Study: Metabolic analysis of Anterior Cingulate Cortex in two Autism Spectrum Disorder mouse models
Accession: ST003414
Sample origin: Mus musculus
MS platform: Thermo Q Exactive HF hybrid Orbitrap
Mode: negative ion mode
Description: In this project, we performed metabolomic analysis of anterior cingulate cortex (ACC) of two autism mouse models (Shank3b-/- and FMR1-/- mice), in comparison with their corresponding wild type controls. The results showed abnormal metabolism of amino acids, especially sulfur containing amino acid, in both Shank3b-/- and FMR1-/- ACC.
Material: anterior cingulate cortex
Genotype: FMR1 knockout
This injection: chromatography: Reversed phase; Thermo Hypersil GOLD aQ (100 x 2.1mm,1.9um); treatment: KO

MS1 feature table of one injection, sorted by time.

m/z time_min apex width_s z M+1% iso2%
986.7503 12.31 6.0e5 3 - - -
801.2691 12.31 5.9e5 5 - - -
1051.7922 12.31 5.8e5 4 - - -
882.7770 12.31 5.8e5 3 - - -
885.8252 12.31 5.7e5 3 - - -
445.1880 12.31 5.7e5 5 1 28 -
937.9769 12.31 5.7e5 6 - - -
841.3831 12.31 5.6e5 4 - - -
1051.7303 12.31 5.5e5 5 - - -
882.8290 12.31 5.5e5 5 - - -
841.2328 12.31 5.3e5 6 - - -
1048.2959 12.31 4.8e5 4 - - -
1048.6108 12.31 4.8e5 3 - - -
888.5033 12.31 4.8e5 3 - - -
1048.4236 12.31 4.8e5 3 - - -
1051.6672 12.31 4.4e5 5 - - -
990.2763 12.31 4.4e5 2 - - -
937.9210 12.31 4.2e5 4 - - -
801.1746 12.31 4.1e5 5 - - -
882.8815 12.31 4.1e5 5 - - -
1121.9130 12.31 4.0e5 5 3 110 -
801.0773 12.31 3.8e5 5 - - -
888.8207 12.31 3.7e5 4 - - -
1122.4456 12.31 3.7e5 3 - - -
803.8847 12.31 3.7e5 5 - - -
888.6632 12.31 3.7e5 5 - - -
1202.1927 12.31 3.6e5 5 - - -
1052.2929 12.31 3.3e5 3 - - -
838.3367 12.31 3.3e5 6 - - -
884.6673 12.31 3.2e5 5 - - -
1052.2311 12.31 3.2e5 3 - - -
844.2794 12.31 3.2e5 6 - - -
989.6857 12.31 3.1e5 5 - - -
932.0959 12.31 2.9e5 4 - - -
941.2517 12.31 2.9e5 2 - - -
1202.0474 12.31 2.8e5 6 2 98 -
885.3497 12.31 2.8e5 4 - - -
882.4073 12.31 2.8e5 4 - - -
841.0823 12.31 2.6e5 4 - - -
1198.2688 12.31 2.6e5 7 - - -
1118.1827 12.31 2.6e5 6 - - -
1059.0352 12.31 2.5e5 3 - - -
1294.8985 12.31 2.5e5 5 - - -
882.9345 12.31 2.4e5 5 - - -
1126.2416 12.31 2.3e5 4 - - -
838.7385 12.31 2.3e5 2 - - -
838.2864 12.31 2.2e5 6 - - -
801.4602 12.31 2.2e5 5 - - -
1198.3414 12.31 2.1e5 3 - - -
310.0249 12.31 2.0e5 10 - - -
801.5556 12.31 2.0e5 3 - - -
1124.7108 12.31 1.9e5 7 - - -
804.1249 12.31 1.9e5 3 - - -
886.0887 12.31 1.9e5 4 - - -
1204.9004 12.31 1.8e5 5 - - -
279.1279 12.31 1.8e5 3 - - -
888.8734 12.31 1.8e5 4 - - -
988.8640 12.31 1.6e5 4 - - -
117.9195 12.32 8.8e5 72 - - -
989.9212 12.32 8.6e5 4 - - -
931.7643 12.32 7.7e5 3 - - -
931.6523 12.32 7.6e5 4 - - -
885.5083 12.32 6.8e5 4 - - -
989.8034 12.32 6.2e5 4 - - -
838.5366 12.32 5.9e5 4 - - -
935.1494 12.32 5.9e5 4 - - -
885.7724 12.32 5.8e5 4 - - -
990.1580 12.32 5.4e5 4 - - -
989.7449 12.32 5.3e5 4 - - -
1125.9082 12.32 4.7e5 4 - - -
931.5966 12.32 4.6e5 5 3 101 -
1202.3347 12.32 4.3e5 4 - - -
841.4325 12.32 4.2e5 8 - - -
1055.4124 12.32 4.0e5 7 - - -
1055.4760 12.32 4.0e5 7 - - -
888.7153 12.32 3.8e5 7 - - -
1202.2634 12.32 3.8e5 3 - - -
841.5333 12.32 3.7e5 5 - - -
986.3947 12.32 3.6e5 4 - - -
993.4469 12.32 3.6e5 5 - - -
1118.3179 12.32 3.6e5 5 - - -
888.5565 12.32 3.5e5 5 - - -
379.2166 12.32 3.4e5 5 - - -
882.4596 12.32 3.4e5 4 - - -
885.9309 12.32 3.3e5 4 - - -
1198.1965 12.32 3.3e5 5 - - -
1206.4716 12.32 3.2e5 4 - - -
1048.5502 12.32 3.2e5 3 - - -
376.2170 12.32 3.1e5 3 - - -
801.0308 12.32 3.1e5 4 3 146 -
843.9800 12.32 3.1e5 6 - - -
1299.1239 12.32 3.1e5 5 - - -
1206.6151 12.32 3.0e5 4 - - -
1058.9741 12.32 2.9e5 2 - - -
1402.8893 12.32 2.8e5 2 - - -
932.0407 12.32 2.8e5 6 - - -
844.0792 12.32 2.8e5 7 - - -
996.7966 12.32 2.7e5 4 - - -
1051.5406 12.32 2.5e5 5 - - -
933.8701 12.32 2.5e5 4 - - -
764.5757 12.32 2.4e5 4 - - -
728.9874 12.32 2.3e5 3 - - -
1059.0956 12.32 2.3e5 3 - - -
153.0160 12.32 2.3e5 166 - - -
1129.6366 12.32 2.3e5 3 - - -
333.2080 12.32 2.2e5 4 - - -
986.3351 12.32 2.2e5 7 - - -
843.9290 12.32 2.0e5 5 - - -
996.7361 12.32 2.0e5 6 - - -
891.6062 12.32 1.8e5 6 - - -
1407.3885 12.32 1.7e5 3 - - -
936.0331 12.32 1.7e5 3 - - -
996.6792 12.32 1.6e5 8 - - -
885.7192 12.33 9.8e5 4 - - -
934.9264 12.33 8.9e5 4 - - -
885.6667 12.33 8.2e5 5 - - -
882.5648 12.33 7.5e5 3 - - -
882.6177 12.33 6.7e5 4 - - -
990.0990 12.33 6.4e5 3 - - -
1125.8415 12.33 5.8e5 4 - - -
986.6322 12.33 5.6e5 4 - - -
888.6099 12.33 5.5e5 5 - - -
882.5115 12.33 5.3e5 3 - - -
838.4365 12.33 5.1e5 5 - - -
986.5740 12.33 4.9e5 5 - - -
1055.5387 12.33 4.9e5 4 - - -
844.1780 12.33 4.8e5 3 - - -
931.4853 12.33 4.8e5 3 3 137 -
1055.3500 12.33 4.6e5 3 - - -
986.4557 12.33 4.6e5 5 - - -
986.6911 12.33 4.5e5 4 - - -
798.4632 12.33 4.5e5 6 - - -
934.6474 12.33 4.5e5 4 3 190 -
1055.6002 12.33 4.4e5 3 - - -
1118.4514 12.33 4.4e5 4 - - -
993.3897 12.33 4.2e5 4 - - -
1122.3804 12.33 4.1e5 3 - - -
1118.2504 12.33 4.1e5 4 - - -
986.8096 12.33 4.1e5 3 - - -
888.4512 12.33 4.1e5 3 - - -
986.5148 12.33 4.0e5 4 - - -
838.6366 12.33 4.0e5 4 - - -
888.7681 12.33 3.9e5 6 - - -
1202.4085 12.33 3.8e5 6 - - -
935.2046 12.33 3.6e5 5 - - -
840.3842 12.33 3.6e5 3 - - -
986.8674 12.33 3.5e5 5 - - -
800.9832 12.33 3.4e5 4 - - -
1126.0403 12.33 3.3e5 5 - - -
798.6059 12.33 3.3e5 4 - - -
133.9241 12.33 3.2e5 9 - - -
1048.1699 12.33 3.2e5 5 - - -
1121.8448 12.33 3.2e5 6 3 177 -
931.9856 12.33 3.1e5 6 - - -
764.6661 12.33 2.9e5 3 - - -
1202.4768 12.33 2.9e5 6 - - -
764.7118 12.33 2.7e5 3 - - -
1125.7739 12.33 2.6e5 7 3 160 -
992.9768 12.33 2.5e5 4 - - -
803.8360 12.33 2.5e5 5 - - -
934.5371 12.33 2.4e5 4 - - -
798.7014 12.33 2.4e5 4 - - -
938.3113 12.33 2.4e5 9 - - -
840.5344 12.33 2.3e5 2 - - -
801.4117 12.33 2.3e5 5 - - -
1294.9753 12.33 2.2e5 5 - - -
1294.7431 12.33 2.2e5 5 - - -
882.9861 12.33 2.0e5 6 - - -
201.9580 12.33 1.8e5 9 - - -
886.0359 12.33 1.8e5 4 - - -
1198.5539 12.33 1.6e5 4 - - -
479.2111 12.33 1.6e5 5 - - -
349.2027 12.33 1.4e5 4 - - -
934.8148 12.33 9.5e5 5 - - -
934.8705 12.33 8.9e5 5 - - -
885.6133 12.33 8.6e5 4 - - -
217.0036 12.33 7.2e5 10 - - -
841.3328 12.33 7.0e5 4 - - -
934.7033 12.33 6.5e5 4 3 92 -
1048.3617 12.33 6.0e5 4 - - -
1051.9804 12.33 5.8e5 4 - - -
882.7238 12.33 5.8e5 3 - - -
1122.1133 12.33 5.7e5 5 - - -
885.8777 12.33 5.5e5 4 - - -
1052.0426 12.33 5.5e5 5 - - -
993.2700 12.33 4.9e5 5 - - -
841.1824 12.33 4.6e5 4 - - -
115.9442 12.33 4.6e5 8 - - -
885.4552 12.33 4.5e5 4 - - -
938.2560 12.33 4.5e5 5 - - -
931.5415 12.33 4.4e5 5 3 98 -
937.8651 12.33 4.3e5 4 3 99 -
1206.2585 12.33 4.3e5 4 - - -
801.2217 12.33 4.2e5 4 - - -
990.2157 12.33 4.1e5 4 - - -
101.9341 12.33 3.8e5 13 - - -
838.3866 12.33 3.7e5 5 - - -
1052.1697 12.33 3.7e5 6 - - -
993.5658 12.33 3.6e5 5 - - -
986.9263 12.33 3.5e5 3 - - -
993.0931 12.33 3.4e5 5 - - -
844.2293 12.33 3.4e5 5 - - -
841.1328 12.33 3.1e5 5 - - -
1051.6039 12.33 3.0e5 5 2 121 -
762.3060 12.33 2.8e5 4 - - -
1294.8231 12.33 2.7e5 5 - - -
885.4025 12.33 2.7e5 8 - - -
941.1949 12.33 2.6e5 3 - - -
266.0176 12.33 2.5e5 8 - - -
935.2609 12.33 2.5e5 4 3 88 -
117.9256 12.33 2.3e5 69 - - -
990.3348 12.33 2.3e5 4 - - -
1050.9165 12.33 2.3e5 6 - - -
232.9758 12.33 2.2e5 7 - - -
1126.1735 12.33 2.1e5 8 - - -
1050.8542 12.33 2.1e5 4 - - -
1206.5435 12.33 2.1e5 7 - - -
152.0196 12.33 2.0e5 29 - - -
1058.9084 12.33 1.9e5 6 - - -
1123.5094 12.33 1.9e5 4 - - -
1057.9079 12.33 1.8e5 2 - - -
1118.6499 12.33 1.8e5 5 - - -
311.0215 12.33 1.7e5 9 - - -
886.1897 12.33 1.6e5 6 - - -
1403.1446 12.33 1.6e5 4 - - -
415.2646 12.33 1.5e5 7 - - -
1121.9811 12.34 6.6e5 4 - - -
1051.9181 12.34 5.9e5 5 - - -
938.0882 12.34 4.9e5 5 - - -
841.2828 12.34 4.7e5 6 - - -
1055.2262 12.34 4.1e5 3 2 75 -
1048.4862 12.34 3.7e5 5 - - -
1048.2342 12.34 3.5e5 7 - - -
327.1644 12.34 3.4e5 11 - - -
764.7575 12.34 3.1e5 4 - - -
933.9808 12.34 3.0e5 4 - - -
937.8091 12.34 2.2e5 8 3 200 -
1202.6218 12.34 2.1e5 6 - - -
1055.1606 12.34 2.1e5 6 2 165 -
1129.8347 12.34 2.0e5 3 - - -
1058.7811 12.34 1.9e5 5 - - -
132.0133 12.34 1.8e5 45 - - -
887.6648 12.34 1.3e5 6 - - -
216.0390 12.35 8.5e5 16 - - -
934.7590 12.35 5.7e5 7 - - -
213.1502 12.35 4.5e5 5 - - -
993.0347 12.35 4.0e5 6 - - -
801.1259 12.35 3.2e5 6 - - -
801.3168 12.35 3.2e5 5 - - -
838.4868 12.35 3.1e5 5 - - -
1125.6412 12.35 2.6e5 5 3 171 -
1118.5156 12.35 1.9e5 5 - - -
1054.4770 12.35 1.8e5 4 - - -
231.0510 12.36 8.3e5 14 - - -
993.5068 12.36 3.8e5 7 - - -
173.9552 12.36 3.7e5 32 - - -
246.0629 12.36 2.9e5 12 - - -
230.0546 12.36 2.3e5 13 - - -
247.0593 12.36 2.0e5 13 - - -
208.9219 12.36 2.0e5 14 - - -
175.0208 12.36 4.7e5 280 - - -
133.0097 12.36 2.6e5 33 - - -
169.1239 12.36 1.7e5 3 - - -
278.9255 12.36 1.1e5 24 - - -
992.2140 12.36 1.1e5 2 - - -
275.0580 12.37 4.9e5 160 - - -
992.3288 12.37 2.2e5 4 - - -
122.0252 12.37 1.3e5 93 - - -
202.0389 12.37 1.1e5 5 - - -
174.0246 12.38 4.5e5 286 - - -
287.2234 12.38 3.5e5 5 - - -
173.0283 12.38 1.8e5 250 - - -
257.9742 12.38 1.8e5 64 - - -
307.1593 12.38 1.4e5 3 - - -
277.0507 12.39 5.3e5 160 - - -
218.9585 12.39 4.6e5 278 - - -
235.0394 12.39 3.4e5 88 - - -
194.0307 12.39 2.2e5 206 - - -
259.0495 12.39 1.5e5 113 - - -
203.0352 12.39 1.4e5 119 - - -
126.9305 12.39 1.2e5 23 - - -
217.9623 12.40 2.4e5 172 - - -
177.0166 12.40 2.2e5 239 - - -
258.9704 12.40 2.2e5 103 - - -
274.0616 12.40 1.8e5 10 - - -
290.0702 12.40 1.3e5 71 - - -
241.1815 12.40 2.3e5 4 - - -
329.2342 12.40 2.2e5 12 - - -
143.0718 12.40 1.2e5 82 - - -
160.9725 12.40 1.1e5 9 - - -
277.1814 12.42 1.6e5 4 - - -
202.8578 12.42 1.5e5 67 - - -
285.2714 12.42 1.1e5 114 - - -
514.2858 12.43 1.3e5 4 - - -
285.2078 12.44 6.9e5 7 1 19 -
219.1396 12.44 2.5e5 4 - - -
473.2197 12.45 5.1e5 5 1 26 -
314.2426 12.45 1.2e5 5 - - -
162.9346 12.45 1.8e5 130 - - -
177.9687 12.45 1.1e5 38 - - -
115.9162 12.46 1.3e5 4 - - -
375.2186 12.47 1.4e5 6 - - -
243.1971 12.48 2.6e5 5 - - -
215.1658 12.49 4.3e5 4 1 14 -
323.1543 12.49 1.3e5 4 - - -
339.1644 12.49 5.5e5 11 - - -
464.3031 12.49 1.5e5 4 - - -
211.1345 12.50 2.1e5 5 - - -
111.0205 12.50 1.0e5 77 - - -
358.2971 12.51 6.7e5 6 1 25 -
297.2079 12.51 1.6e5 6 - - -
227.1659 12.51 1.6e5 4 - - -
340.1679 12.51 1.2e5 11 - - -
323.2237 12.51 3.3e5 4 1 22 -
391.2865 12.53 2.5e5 4 1 30 -
115.9161 12.54 1.4e5 4 - - -
351.2185 12.54 7.1e5 7 1 21 -
285.1268 12.54 3.6e5 4 1 18 -
331.2499 12.54 2.4e5 4 1 21 -
160.9741 12.54 1.0e5 7 - - -
1473.5028 12.55 3.8e5 5 - - -
116.9528 12.56 1.4e5 10 - - -
309.2080 12.56 3.4e5 8 - - -
1473.2525 12.56 3.1e5 5 2 107 -
415.2649 12.56 2.4e5 6 1 26 -
115.9259 12.56 1.4e5 3 - - -
1473.0025 12.57 1.8e5 5 1 134 -
371.2641 12.57 1.2e5 7 - - -
115.8986 12.58 3.0e5 13 - - -
241.1816 12.58 2.7e5 4 - - -
1474.2533 12.58 1.8e5 4 - - -
373.0457 12.58 1.6e5 4 1 32 -
115.9164 12.58 1.4e5 6 - - -
317.9773 12.58 1.2e5 59 - - -
277.1452 12.58 6.9e5 3 1 16 -
315.1974 12.58 3.1e5 4 1 22 -
333.2081 12.58 2.9e5 5 1 24 -
115.9264 12.58 1.6e5 2 - - -
231.8700 12.58 1.2e5 57 - - -
116.9332 12.58 1.1e5 8 - - -
231.9393 12.59 2.2e5 86 - - -
255.1973 12.60 3.2e5 5 1 16 -
351.1858 12.60 1.1e5 4 - - -
785.1747 12.61 1.4e5 4 1 45 -
343.8840 12.61 1.1e5 76 - - -
461.1831 12.61 1.1e5 5 - - -
268.1925 12.62 3.9e5 17 - - -
267.1972 12.62 2.6e5 7 - - -
459.1914 12.63 1.4e5 18 - - -
337.2395 12.64 1.1e5 3 - - -
263.1327 12.65 3.1e5 4 - - -
160.9723 12.65 1.1e5 17 - - -
311.2236 12.66 9.4e5 9 1 18 -
390.2408 12.66 2.7e5 4 1 23 -
115.9445 12.67 2.9e5 8 - - -
242.9620 12.67 2.4e5 100 - - -
162.9401 12.67 1.2e5 111 - - -
244.0280 12.67 1.1e5 94 - - -
287.2234 12.67 2.5e5 9 1 21 -
198.8648 12.67 2.4e5 93 - - -
269.1765 12.67 1.4e5 24 - - -
160.8988 12.67 1.0e5 21 - - -
349.2027 12.68 5.1e5 4 1 19 -
297.1173 12.68 3.7e5 3 - - -
118.3053 12.68 3.2e5 5 - - -
277.1814 12.68 2.0e5 4 - - -
539.1199 12.68 1.9e5 4 1 40 -
245.9547 12.68 1.9e5 95 - - -
513.1235 12.68 1.7e5 4 1 38 -
118.3080 12.68 1.2e5 5 - - -
118.9331 12.68 1.1e5 111 - - -
203.9464 12.70 8.9e5 117 - - -
459.2055 12.70 5.2e5 5 1 29 -
119.9247 12.70 1.9e5 126 - - -
115.9161 12.70 1.4e5 10 - - -
583.1273 12.70 1.4e5 4 - - -
279.1243 12.70 1.3e5 5 - - -
941.5141 12.70 1.1e5 4 1 57 -
183.1395 12.70 5.1e5 6 1 13 -
115.9433 12.70 2.9e5 5 - - -
116.9513 12.70 1.8e5 29 - - -
239.0341 12.71 1.3e5 112 - - -
217.8544 12.72 1.2e6 113 1 5 -
447.1356 12.72 2.4e5 3 - - -
229.1814 12.72 1.2e5 4 - - -
331.2500 12.72 1.0e5 5 - - -
327.2183 12.72 1.3e5 7 - - -
260.8611 12.73 3.7e5 88 - - -
116.9526 12.73 1.4e5 5 - - -
205.9428 12.74 2.5e5 113 - - -
370.2605 12.75 5.6e5 10 - - -
341.1799 12.75 3.7e5 13 1 21 -
407.2813 12.75 3.3e5 4 1 31 -
415.2647 12.75 2.4e5 6 - - -
144.9238 12.75 1.1e5 97 - - -
375.0217 12.76 1.5e5 3 - - -
115.9248 12.77 1.7e5 12 - - -
162.9312 12.78 2.5e5 111 - - -
281.1434 12.78 1.4e5 4 - - -
118.9272 12.78 3.0e5 106 - - -
